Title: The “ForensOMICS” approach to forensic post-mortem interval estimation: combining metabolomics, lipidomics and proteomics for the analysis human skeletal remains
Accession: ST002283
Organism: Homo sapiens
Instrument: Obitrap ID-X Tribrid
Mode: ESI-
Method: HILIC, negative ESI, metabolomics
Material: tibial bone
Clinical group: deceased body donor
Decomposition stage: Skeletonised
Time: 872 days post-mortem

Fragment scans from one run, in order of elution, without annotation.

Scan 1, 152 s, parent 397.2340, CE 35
#1 '379.3199': 100
#2 '329.2468': 38
#3 '397.2315': 19
#4 '351.0821': 18
#5 '333.0714': 17
#6 '184.0426': 7
#7 '285.2568': 6
#8 '351.2893': 6
#9 '315.0618': 5
#10 '281.2469': 5

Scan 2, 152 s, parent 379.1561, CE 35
#1 '379.1564': 100
#2 '116.9277': 39
#3 '99.9251': 18
#4 '174.9550': 18
#5 '100.9329': 10
#6 '146.9604': 9
#7 '84.9381': 6
#8 '361.1465': 6
#9 '335.1663': 3
#10 '115.9205': 3

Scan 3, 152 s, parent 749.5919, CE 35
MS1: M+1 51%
#1 '303.2312': 100
#2 '311.2211': 18
#3 '409.1872': 13
#4 '279.2311': 13
#5 '477.1757': 11
#6 '323.1533': 11
#7 '281.2461': 10
#8 '174.9553': 10
#9 '259.2419': 9
#10 '218.2384': 9

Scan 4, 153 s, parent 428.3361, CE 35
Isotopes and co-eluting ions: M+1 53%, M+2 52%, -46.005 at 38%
#1 '282.2506': 100
#2 '382.3356': 30
#3 '281.2469': 27
#4 '382.3043': 27
#5 '164.0709': 26
#6 '226.2854': 20
#7 '105.0065': 19
#8 '108.9275': 19
#9 '332.2424': 18
#10 '225.7471': 17

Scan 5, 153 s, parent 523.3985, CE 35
#1 '464.3124': 100
#2 '224.0678': 14
#3 '78.9584': 7
#4 '281.2466': 6
#5 '478.3894': 5

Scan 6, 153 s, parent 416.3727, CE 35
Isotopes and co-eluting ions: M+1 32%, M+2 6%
#1 '372.3258': 100
#2 '92.0500': 59
#3 '262.0856': 41
#4 '279.2676': 25
#5 '136.0395': 24
#6 '348.2218': 21
#7 '280.2339': 16
#8 '401.4392': 13
#9 '72.0002': 13
#10 '67.0654': 12

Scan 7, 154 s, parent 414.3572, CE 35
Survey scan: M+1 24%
#1 '256.2350': 100
#2 '255.2316': 42
#3 '368.3226': 9
#4 '115.0758': 5
#5 '375.6841': 4
#6 '211.0146': 4
#7 '329.0761': 3
#8 '249.7360': 3

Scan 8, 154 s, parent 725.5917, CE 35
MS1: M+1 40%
#1 '279.2335': 100
#2 '393.3007': 3
#3 '277.2166': 3

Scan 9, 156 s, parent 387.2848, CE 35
#1 '341.3054': 100
#2 '115.0506': 85
#3 '172.9484': 49
#4 '160.8471': 46
#5 '169.1188': 46
#6 '385.4595': 43
#7 '104.9953': 41
#8 '180.9702': 40
#9 '257.7896': 39
#10 '145.0977': 38

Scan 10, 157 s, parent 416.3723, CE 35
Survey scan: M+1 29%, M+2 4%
#1 '370.2945': 100
#2 '348.2216': 20
#3 '280.2343': 18
#4 '92.0500': 14
#5 '256.2352': 11
#6 '243.7308': 10
#7 '308.3286': 10
#8 '279.2672': 10
#9 '84.0085': 9
#10 '401.0317': 9

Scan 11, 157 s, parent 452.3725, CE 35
#1 '452.3736': 100
#2 '282.2506': 71
#3 '281.2470': 43
#4 '280.2350': 32
#5 '380.3885': 27
#6 '298.2743': 19
#7 '279.2320': 17
#8 '434.3624': 14
#9 '280.2629': 12
#10 '171.1015': 11

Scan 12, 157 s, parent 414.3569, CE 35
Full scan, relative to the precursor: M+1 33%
#1 '256.2350': 100
#2 '255.2316': 45
#3 '368.3228': 27
#4 '386.6862': 13
#5 '91.9806': 13
#6 '159.0717': 12
#7 '297.8217': 12
#8 '132.8901': 12
#9 '342.1682': 12
#10 '77.9789': 11

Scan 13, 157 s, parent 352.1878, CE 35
#1 '306.2501': 100
#2 '316.2088': 35
#3 '294.2881': 35
#4 '174.1717': 34
#5 '123.1186': 34
#6 '100.0013': 34
#7 '157.9013': 32
#8 '140.9455': 31
#9 '102.8780': 30

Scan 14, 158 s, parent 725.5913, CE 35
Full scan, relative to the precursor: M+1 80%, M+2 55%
#1 '279.2335': 100
#2 '311.2234': 5
#3 '281.2488': 4
#4 '112.9857': 3

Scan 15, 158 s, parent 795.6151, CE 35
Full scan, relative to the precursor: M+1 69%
#1 '419.3506': 100

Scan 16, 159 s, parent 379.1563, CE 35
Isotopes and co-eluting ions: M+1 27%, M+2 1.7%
#1 '379.1564': 100
#2 '116.9278': 56
#3 '99.9251': 24
#4 '100.9329': 12
#5 '174.9550': 11
#6 '115.9199': 7
#7 '84.9381': 6
#8 '335.1665': 5
#9 '361.1458': 4
#10 '146.9603': 4

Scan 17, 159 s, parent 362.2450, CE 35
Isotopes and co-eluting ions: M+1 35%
#1 '61.9879': 100
#2 '283.0924': 39
#3 '104.0572': 34
#4 '89.1031': 34

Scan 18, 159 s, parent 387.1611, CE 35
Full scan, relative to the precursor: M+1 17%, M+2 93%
#1 '173.4090': 100
#2 '173.3999': 24
#3 '132.2209': 14
#4 '84.3726': 13
#5 '67.1091': 12
#6 '104.1489': 12
#7 '286.3316': 12
#8 '105.7759': 12

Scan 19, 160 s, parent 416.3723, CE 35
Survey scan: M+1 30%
#1 '370.2948': 100
#2 '115.0758': 27
#3 '237.2203': 15
#4 '209.2507': 12
#5 '300.2607': 12
#6 '195.0290': 12
#7 '282.7883': 11
#8 '380.2899': 11
#9 '84.0085': 11
#10 '196.0314': 11

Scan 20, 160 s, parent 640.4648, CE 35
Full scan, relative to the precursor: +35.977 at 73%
#1 '463.2717': 100
#2 '187.0966': 67
#3 '505.3193': 66
#4 '595.3692': 50
#5 '311.2210': 48
#6 '171.1018': 36
#7 '279.2316': 33
#8 '281.2468': 27
#9 '125.0964': 24
#10 '605.4449': 23

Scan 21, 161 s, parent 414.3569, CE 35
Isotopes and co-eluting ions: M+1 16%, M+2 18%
#1 '368.3237': 100
#2 '296.7780': 33
#3 '264.9318': 26
#4 '122.9954': 23
#5 '175.7819': 22
#6 '123.9613': 22
#7 '255.2330': 22
#8 '102.8728': 20
#9 '80.0596': 19

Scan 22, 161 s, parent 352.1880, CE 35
#1 '306.2503': 100
#2 '173.4094': 31
#3 '173.4005': 14
#4 '260.3421': 6
#5 '178.4073': 6
#6 '60.0491': 6
#7 '129.5262': 5
#8 '85.6936': 5
#9 '229.8790': 5
#10 '102.3806': 5

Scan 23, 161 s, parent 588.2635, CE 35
#1 '588.2642': 100
#2 '544.2753': 36
#3 '279.2315': 36
#4 '552.4604': 25
#5 '251.9975': 25
#6 '266.0139': 17
#7 '559.7946': 16
#8 '314.9229': 14
#9 '85.8793': 13
#10 '246.0496': 12

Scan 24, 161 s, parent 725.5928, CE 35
#1 '279.2335': 100
#2 '158.9757': 21
#3 '100.9337': 20
#4 '540.4348': 15
#5 '115.9208': 9
#6 '445.9975': 8
#7 '659.7947': 8
#8 '100.9303': 7
#9 '150.0944': 7
#10 '478.5547': 7

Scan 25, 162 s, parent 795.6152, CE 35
#1 '419.3506': 100
#2 '281.2466': 5
#3 '320.2956': 3

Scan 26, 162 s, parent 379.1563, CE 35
#1 '379.1562': 100
#2 '116.9277': 51
#3 '174.9549': 26
#4 '99.9250': 22
#5 '100.9329': 9
#6 '146.9601': 8
#7 '115.9199': 5
#8 '242.9418': 5
#9 '84.9381': 5
#10 '335.1653': 3

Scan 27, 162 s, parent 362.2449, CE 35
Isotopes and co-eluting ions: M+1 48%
#1 '61.9879': 100
#2 '188.7734': 34
#3 '225.0763': 34
#4 '137.8505': 34
#5 '199.1242': 33
#6 '133.9758': 32
#7 '66.0783': 31
#8 '91.9023': 30
#9 '189.2418': 30

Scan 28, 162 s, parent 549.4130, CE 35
#1 '513.3785': 100
#2 '269.1747': 87
#3 '279.2318': 76
#4 '531.4417': 58
#5 '281.2467': 57
#6 '429.8545': 38
#7 '505.4611': 36
#8 '373.3521': 34
#9 '368.6660': 32
#10 '274.0332': 32

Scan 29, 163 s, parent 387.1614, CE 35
#1 '104.0736': 100
#2 '305.7978': 94
#3 '86.9718': 87
#4 '146.0569': 85

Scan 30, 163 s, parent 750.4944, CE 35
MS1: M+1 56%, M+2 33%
#1 '565.4449': 100
#2 '311.2210': 65
#3 '253.2157': 46
#4 '293.2105': 12
#5 '171.1012': 11
#6 '723.6409': 10
#7 '614.3673': 9
#8 '158.9746': 8
#9 '319.7428': 8
#10 '196.8107': 7
